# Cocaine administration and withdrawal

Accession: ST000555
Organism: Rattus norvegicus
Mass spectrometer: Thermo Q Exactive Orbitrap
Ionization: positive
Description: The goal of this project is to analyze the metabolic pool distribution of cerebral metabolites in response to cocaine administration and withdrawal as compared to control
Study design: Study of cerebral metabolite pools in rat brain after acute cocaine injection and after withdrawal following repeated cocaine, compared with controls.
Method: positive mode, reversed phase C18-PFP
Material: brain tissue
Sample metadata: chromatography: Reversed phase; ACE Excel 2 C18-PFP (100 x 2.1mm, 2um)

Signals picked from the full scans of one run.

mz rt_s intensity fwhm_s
186.1 54 1.2e5 10
249.2 54 7.4e4 2
184.3 54 2.8e4 14
368.9 55 7.6e4 2
514.9 55 3.3e4 2
89.3 55 3.0e4 22
114.2 55 7.2e4 11
257.1 55 9.9e4 2
141.2 55 4.2e4 2
194.1 55 4.0e4 2
224.1 55 3.6e4 11
260.2 55 3.2e4 2
256.2 55 3.0e4 3
348.2 55 2.8e4 2
154.1 56 5.3e4 2
720.0 56 3.6e4 2
207.1 57 8.5e4 2
247.1 57 2.8e4 3
178.0 57 8.0e4 4
521.8 57 3.3e4 2
360.5 58 9.5e4 3
209.1 58 8.5e4 2
285.8 58 4.8e4 4
486.9 58 8.4e4 2
318.8 58 3.6e4 4
158.4 58 2.9e4 4
177.3 58 3.7e4 4
233.1 59 3.3e4 4
212.1 59 9.8e4 2
242.6 59 6.3e4 2
265.1 59 5.3e4 3
195.0 59 4.8e4 4
157.2 59 4.4e4 3
425.1 59 3.0e4 2
91.2 60 1.2e5 11
946.0 60 6.8e4 2
219.1 60 6.6e4 3
162.5 60 3.9e4 3
837.6 60 4.2e4 3
487.9 60 3.0e4 3
926.8 61 5.9e4 6
225.0 61 2.8e4 3
882.0 61 4.0e4 5
144.3 61 2.8e4 6
245.1 62 1.2e5 2
117.2 62 4.5e4 5
182.0 62 3.7e4 7
856.6 62 3.6e4 3
227.5 62 5.6e4 2
454.2 62 4.0e4 3
856.2 62 3.8e4 3
648.8 62 3.1e4 6
810.7 63 6.2e4 4
641.8 63 5.8e4 2
247.1 63 3.3e4 2
162.2 63 2.8e4 6
168.2 63 8.2e4 3
167.1 63 5.2e4 7
188.0 63 3.1e4 7
99.2 63 2.8e4 8
256.1 63 1.2e5 2
204.2 63 4.5e4 2
338.8 64 1.0e5 2
203.1 64 6.4e4 2
192.1 64 3.8e4 2
229.9 64 3.4e4 2
108.2 64 5.1e4 3
109.1 64 4.6e4 3
352.8 65 1.1e5 2
996.5 65 6.1e4 3
927.9 65 5.3e4 2
369.6 65 4.6e4 2
371.0 65 4.3e4 3
935.7 65 3.4e4 2
176.1 65 1.1e5 2
503.4 65 5.3e4 3
996.0 65 4.4e4 3
841.2 65 3.9e4 3
849.4 65 3.0e4 2
756.8 65 2.8e4 3
671.6 66 9.9e4 1
981.1 66 6.3e4 2
925.2 66 4.8e4 2
838.7 66 4.8e4 2
327.4 66 4.3e4 2
924.4 66 3.7e4 2
199.1 66 3.3e4 9
320.8 66 3.2e4 2
832.7 66 2.9e4 2
656.3 66 1.2e5 1
840.2 66 4.0e4 3
655.4 66 3.3e4 2
916.6 66 3.1e4 3
107.2 66 5.6e4 3
136.2 66 5.2e4 2
212.9 66 5.0e4 2
908.6 66 5.0e4 3
822.7 66 4.4e4 3
823.7 66 4.4e4 2
320.0 66 3.7e4 4
327.8 66 3.5e4 3
301.7 67 1.2e5 2
304.0 67 5.0e4 3
900.2 67 4.4e4 2
898.9 67 3.1e4 2
915.4 67 2.9e4 2
907.6 67 2.8e4 3
485.5 67 7.8e4 2
973.0 67 4.2e4 2
297.7 68 1.1e5 2
261.1 68 9.0e4 2
316.8 68 8.5e4 2
990.2 68 8.4e4 5
301.0 68 5.9e4 2
297.0 68 4.9e4 2
454.1 68 3.3e4 6
131.1 68 1.1e5 4
250.1 68 8.8e4 2
258.1 68 8.5e4 3
262.2 68 5.0e4 2
215.2 68 4.2e4 2
669.6 68 3.5e4 2
350.0 68 2.9e4 4
284.4 68 2.8e4 2
972.3 68 2.8e4 3
113.2 68 5.2e4 3
189.2 68 3.4e4 2
211.1 69 4.5e4 7
88.2 69 4.8e4 4
94.2 70 9.2e4 6
80.3 70 8.2e4 5
224.1 71 5.4e4 9
168.2 72 5.9e4 9
594.2 72 3.7e4 3
209.9 72 3.1e4 12
658.6 73 7.2e4 2
258.1 74 9.7e4 2
675.3 74 9.2e4 3
649.0 74 8.6e4 2
194.8 74 6.0e4 8
144.2 74 3.2e4 6
748.2 74 9.6e4 3
765.8 74 3.3e4 3
758.6 74 2.9e4 3
684.4 74 2.8e4 3
346.1 75 1.1e5 2
837.8 75 7.7e4 3
756.0 75 7.3e4 2
757.3 75 3.3e4 3
208.1 75 2.9e4 3
839.7 75 2.8e4 3
811.0 75 6.2e4 2
892.1 75 4.7e4 3
977.2 76 1.0e5 3
896.7 76 6.5e4 3
905.9 76 5.1e4 2
918.9 76 4.7e4 2
823.3 76 4.4e4 2
304.4 76 3.3e4 2
815.6 76 3.3e4 3
305.3 76 3.2e4 4
891.6 76 3.0e4 5
904.4 76 1.2e5 2
985.5 76 9.2e4 2
972.8 76 8.2e4 3
972.0 76 4.9e4 2
360.2 76 3.7e4 3
918.1 76 3.6e4 3
83.0 76 2.9e4 9
910.4 76 9.4e4 3
282.1 76 3.8e4 3
999.3 76 3.8e4 3
900.2 76 3.7e4 3
986.8 76 3.1e4 3
893.0 76 2.9e4 3
990.5 77 1.0e5 2
138.4 77 8.6e4 2
391.1 77 8.6e4 2
478.2 77 7.0e4 2
177.2 77 5.0e4 2
129.2 77 3.7e4 10
981.4 77 3.1e4 3
965.4 77 3.0e4 2
223.1 77 9.8e4 3
442.1 77 8.7e4 3
253.2 77 3.2e4 2
353.7 77 7.7e4 2
387.2 77 7.5e4 2
376.2 77 5.2e4 2
161.2 78 3.8e4 2
352.6 78 3.4e4 2
213.0 78 3.1e4 12
298.1 78 2.8e4 2
148.0 78 8.0e4 3
146.2 78 3.7e4 18
386.2 78 3.2e4 3
157.2 79 4.5e4 3
315.0 79 3.2e4 2
382.5 79 2.8e4 2
261.9 79 6.4e4 3
193.1 79 5.9e4 3
189.2 79 3.9e4 4
366.0 79 3.8e4 2
487.9 80 1.1e5 2
269.2 80 1.1e5 2
371.0 80 7.9e4 2
240.2 80 6.3e4 2
425.8 80 5.8e4 2
330.0 80 4.3e4 3
113.2 80 3.7e4 4
370.3 80 3.2e4 3
618.2 80 3.1e4 1
428.9 80 9.0e4 3
260.2 80 5.5e4 3
261.3 80 5.4e4 3
433.6 80 4.6e4 2
326.2 81 1.0e5 2
278.1 81 8.4e4 2
206.2 81 6.3e4 2
203.2 81 3.6e4 3
361.1 81 9.7e4 2
400.0 81 8.2e4 2
220.9 81 4.4e4 2
194.2 81 3.3e4 5
217.1 81 3.0e4 18
255.4 82 8.0e4 2
364.0 82 7.8e4 5
150.2 82 6.9e4 3
510.1 82 5.2e4 2
256.2 82 3.3e4 2
232.1 82 3.0e4 2
439.6 82 2.8e4 2
180.2 82 7.9e4 5
247.2 82 6.0e4 2
101.2 82 5.8e4 3
95.5 82 5.7e4 3
349.0 82 4.8e4 6
314.1 82 3.7e4 3
141.2 82 3.4e4 3
325.0 82 3.4e4 3
310.3 82 3.1e4 2
253.1 82 2.9e4 3
383.1 82 7.1e4 2
258.1 82 5.1e4 2
408.0 82 5.0e4 2
370.0 82 3.0e4 3
381.9 82 2.9e4 3
236.1 82 2.8e4 2
198.1 83 7.1e4 4
311.1 83 5.9e4 2
353.0 83 3.1e4 3
485.8 83 6.0e4 2
218.1 83 3.8e4 4
357.1 84 3.8e4 4
208.1 84 4.5e4 2
430.1 84 3.7e4 2
95.2 84 3.0e4 4
259.1 85 1.1e5 2
209.9 85 4.9e4 3
200.0 85 3.8e4 4
219.2 85 3.3e4 5
201.1 85 3.0e4 19
397.2 85 2.8e4 3
100.2 85 2.8e4 18
211.0 85 5.2e4 3
405.2 85 2.7e4 3
423.9 86 8.5e4 3
346.1 86 7.9e4 2
205.0 86 5.1e4 6
176.2 86 4.5e4 3
265.9 86 5.7e4 2
341.8 86 4.1e4 4
223.9 86 9.5e4 3
299.8 86 8.3e4 2
288.3 86 6.9e4 2
476.7 86 6.1e4 1
511.9 86 4.5e4 2
479.8 86 2.8e4 3
192.0 87 9.5e4 2
700.0 87 7.7e4 2
446.0 87 3.1e4 2
406.9 87 6.8e4 4
105.2 87 5.5e4 3
191.3 87 4.6e4 6
275.4 87 3.7e4 4
235.3 87 3.7e4 2
237.2 87 2.9e4 3
95.6 88 7.2e4 4
477.9 88 2.9e4 2
201.1 88 4.3e4 2
355.2 88 4.0e4 2
180.1 88 3.6e4 2
365.3 88 3.1e4 2
215.2 88 5.0e4 2
439.8 88 4.7e4 2
566.7 88 4.4e4 2
305.2 88 2.8e4 2
176.3 89 6.1e4 1
819.0 89 4.8e4 2
89.3 89 9.6e4 2
698.8 89 9.3e4 2
195.0 89 8.8e4 4
966.5 89 6.9e4 2
138.2 89 6.4e4 2
414.6 89 3.7e4 3
564.8 89 6.4e4 2
804.5 89 5.8e4 2
431.0 89 5.4e4 3
667.2 89 5.1e4 2
343.0 89 4.4e4 2
227.0 89 4.1e4 2
302.7 89 4.0e4 2
417.7 89 3.1e4 2
561.8 90 1.2e5 2
310.9 90 3.1e4 1
414.9 90 3.1e4 3
191.9 90 1.1e5 3
364.2 90 3.7e4 2
296.9 90 3.6e4 1
375.1 91 5.6e4 2
438.1 91 4.4e4 3
379.9 91 8.4e4 3
299.8 91 5.2e4 3
83.0 91 2.8e4 7
510.1 92 5.9e4 2
541.6 92 5.3e4 2
257.2 92 4.0e4 3
511.3 92 3.4e4 3
397.2 92 3.0e4 4
248.9 92 2.8e4 7
255.4 92 6.4e4 5
146.2 92 5.7e4 3
586.6 92 3.8e4 2
383.2 92 1.1e5 2
540.3 92 9.5e4 2
203.2 92 3.9e4 2
140.2 93 3.4e4 2
253.0 93 4.1e4 2
284.0 93 3.7e4 2
271.1 94 7.1e4 2
110.2 94 5.6e4 18
237.2 94 3.9e4 2
310.2 94 3.8e4 5
318.3 94 3.3e4 3
362.0 94 3.1e4 3
189.2 94 1.2e5 2
243.3 94 5.5e4 2
504.7 94 5.5e4 2
361.3 95 7.2e4 2
357.3 95 7.0e4 3
504.0 95 5.6e4 3
586.3 95 5.1e4 2
190.2 95 4.0e4 4
485.4 95 2.9e4 2
226.2 95 5.6e4 2
221.2 96 5.7e4 3
457.1 96 2.8e4 5
378.1 96 4.2e4 3
153.2 97 5.7e4 19
213.0 97 4.7e4 6
227.9 97 6.9e4 1
339.2 97 5.7e4 2
427.3 97 5.4e4 2
234.1 97 4.2e4 6
95.4 98 7.8e4 5
264.1 98 4.9e4 3
253.2 98 4.1e4 3
342.2 98 3.1e4 2
168.2 98 7.8e4 8
162.1 98 4.7e4 11
311.2 98 3.6e4 2
355.1 98 5.0e4 2
182.1 98 3.6e4 13
484.3 99 2.9e4 2
479.5 99 5.6e4 2
298.1 99 5.4e4 2
319.3 99 3.5e4 5
360.1 99 3.1e4 3
302.2 99 3.0e4 2
385.2 99 2.9e4 2
179.2 100 7.8e4 2
351.2 100 4.2e4 3
117.2 100 3.9e4 19
412.0 100 3.2e4 3
130.2 100 2.8e4 19
103.2 101 4.4e4 21
293.2 101 3.7e4 3
339.2 101 3.6e4 2
131.2 101 3.2e4 17
460.1 101 3.1e4 2
217.1 101 6.7e4 4
423.3 101 5.1e4 2
148.2 101 3.2e4 19
563.8 101 2.9e4 2
374.1 101 2.8e4 3
100.2 102 8.2e4 3
259.1 102 3.3e4 2
398.2 102 3.0e4 3
396.2 102 3.0e4 2
80.3 102 2.8e4 19
